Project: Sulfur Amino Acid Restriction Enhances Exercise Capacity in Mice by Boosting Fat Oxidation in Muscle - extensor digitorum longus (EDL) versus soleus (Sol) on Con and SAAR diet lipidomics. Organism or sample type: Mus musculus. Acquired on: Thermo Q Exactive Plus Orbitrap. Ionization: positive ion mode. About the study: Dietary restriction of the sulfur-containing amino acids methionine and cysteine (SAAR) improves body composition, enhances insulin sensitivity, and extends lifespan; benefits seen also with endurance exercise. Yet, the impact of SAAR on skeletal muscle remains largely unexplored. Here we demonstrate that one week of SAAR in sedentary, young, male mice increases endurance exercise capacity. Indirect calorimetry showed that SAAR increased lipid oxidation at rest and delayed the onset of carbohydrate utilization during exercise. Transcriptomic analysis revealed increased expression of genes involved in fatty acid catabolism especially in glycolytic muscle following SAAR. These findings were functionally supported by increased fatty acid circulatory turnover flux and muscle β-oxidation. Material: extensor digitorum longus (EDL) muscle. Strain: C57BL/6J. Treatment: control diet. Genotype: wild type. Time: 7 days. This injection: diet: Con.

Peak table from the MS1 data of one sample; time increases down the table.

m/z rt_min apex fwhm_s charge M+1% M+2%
950.635 12.59 4.9e5 10 1 59 -
854.575 12.59 4.2e5 15 1 47 -
721.586 12.59 3.9e5 8 1 35 -
837.549 12.59 2.7e5 15 - - -
723.518 12.59 2.6e5 8 - - -
472.400 12.62 7.1e5 14 1 27 -
824.520 12.62 5.5e5 13 1 60 -
428.373 12.62 5.5e5 8 - - -
584.525 12.62 3.5e5 13 1 34 -
769.759 12.62 2.8e5 45 - - -
776.521 12.64 9.8e5 17 1 43 -
764.538 12.64 9.4e5 10 1 45 -
423.362 12.64 8.1e5 18 1 31 -
780.755 12.64 7.5e5 45 1 54 -
682.460 12.64 7.0e5 10 1 48 -
738.522 12.64 5.9e5 11 1 46 -
752.538 12.64 5.7e5 13 1 46 -
665.433 12.64 5.0e5 10 1 46 -
865.570 12.64 4.3e5 10 1 58 -
676.304 12.64 4.2e5 11 - - -
791.707 12.64 3.1e5 43 1 41 -
711.541 12.64 3.0e5 8 - - -
383.331 12.66 1.1e6 29 1 27 -
802.735 12.66 8.3e5 15 - - -
939.596 12.66 6.8e5 8 1 55 22
461.399 12.66 6.0e5 10 1 34 -
647.423 12.69 1.4e6 14 1 47 11
782.713 12.69 1.2e6 14 1 49 -
353.341 12.69 7.3e5 11 1 25 -
705.589 12.69 4.0e5 14 1 48 -
790.538 12.71 9.4e5 14 1 54 -
741.552 12.71 5.7e5 10 1 38 -
770.713 12.73 8.8e5 15 1 49 -
506.363 12.73 6.1e5 10 1 30 -
728.666 12.73 4.4e5 14 1 49 -
793.497 12.73 3.0e5 8 - - -
412.342 12.73 2.9e5 8 - - -
784.491 12.73 2.7e5 10 1 58 -
681.428 12.76 2.0e6 8 1 40 11
411.362 12.76 2.0e6 11 1 30 -
780.531 12.76 1.6e6 6 1 50 -
771.515 12.76 1.5e6 8 1 44 -
522.597 12.76 1.5e6 10 1 37 -
754.519 12.76 9.1e5 7 1 46 -
431.352 12.76 7.6e5 11 1 25 -
395.388 12.76 7.5e5 39 1 26 -
726.486 12.76 5.5e5 7 1 44 -
492.405 12.76 4.5e5 43 - - -
777.497 12.76 3.3e5 8 - - -
518.457 12.76 2.5e5 7 - - -
768.532 12.78 1.0e6 8 1 55 -
818.735 12.78 8.8e5 45 - - -
798.543 12.78 6.1e5 8 1 57 -
433.331 12.78 4.4e5 20 1 30 -
561.561 12.78 3.7e5 10 1 50 -
772.730 12.78 3.4e5 22 1 57 -
760.693 12.78 3.3e5 27 1 55 -
866.591 12.78 2.9e5 10 1 46 -
770.512 12.78 2.5e5 11 - - -
374.305 12.80 8.6e5 8 1 23 -
671.609 12.80 6.7e5 10 1 45 -
662.476 12.80 2.8e5 11 1 46 -
651.535 12.83 1.6e6 10 1 48 15
911.565 12.83 1.6e6 10 1 55 -
742.538 12.83 1.5e6 17 1 46 10
933.547 12.83 8.2e5 8 1 51 -
445.404 12.83 6.7e5 70 - - -
665.597 12.83 6.5e5 54 - - -
880.591 12.83 5.8e5 10 1 61 -
742.481 12.83 4.2e5 8 1 48 -
822.564 12.83 4.1e5 11 1 58 35
413.362 12.83 3.8e5 8 - - -
603.535 12.83 3.7e5 21 - - -
674.288 12.83 3.0e5 8 - - -
863.564 12.83 3.0e5 10 1 62 -
517.344 12.83 3.0e5 10 - - -
399.362 12.83 2.6e5 39 - - -
909.546 12.85 1.0e6 13 1 49 -
760.491 12.85 7.6e5 11 1 48 -
777.849 12.87 2.9e5 8 1 49 -
852.554 12.90 1.7e6 11 1 59 16
779.229 12.90 3.7e5 7 - - -
836.591 12.90 3.5e5 6 - - -
594.582 12.90 3.4e5 15 - - -
385.346 12.92 5.9e5 29 1 31 -
816.492 12.92 2.7e5 10 1 57 -
850.535 12.94 8.5e5 14 1 63 -
766.538 12.94 4.6e5 13 1 45 -
777.613 12.94 3.3e5 10 - - -
824.542 12.94 2.6e5 11 - - -
397.331 12.94 2.6e5 11 - - -
776.521 12.97 1.9e6 11 1 41 -
679.449 12.97 1.2e6 10 1 42 11
649.402 12.97 1.0e6 11 1 42 -
666.428 12.97 3.7e5 8 1 45 -
366.373 12.99 1.6e6 10 1 22 -
794.547 12.99 1.3e6 8 1 47 -
768.532 12.99 1.2e6 8 1 56 13
796.565 12.99 5.5e5 7 1 45 27
355.320 12.99 4.8e5 10 - - -
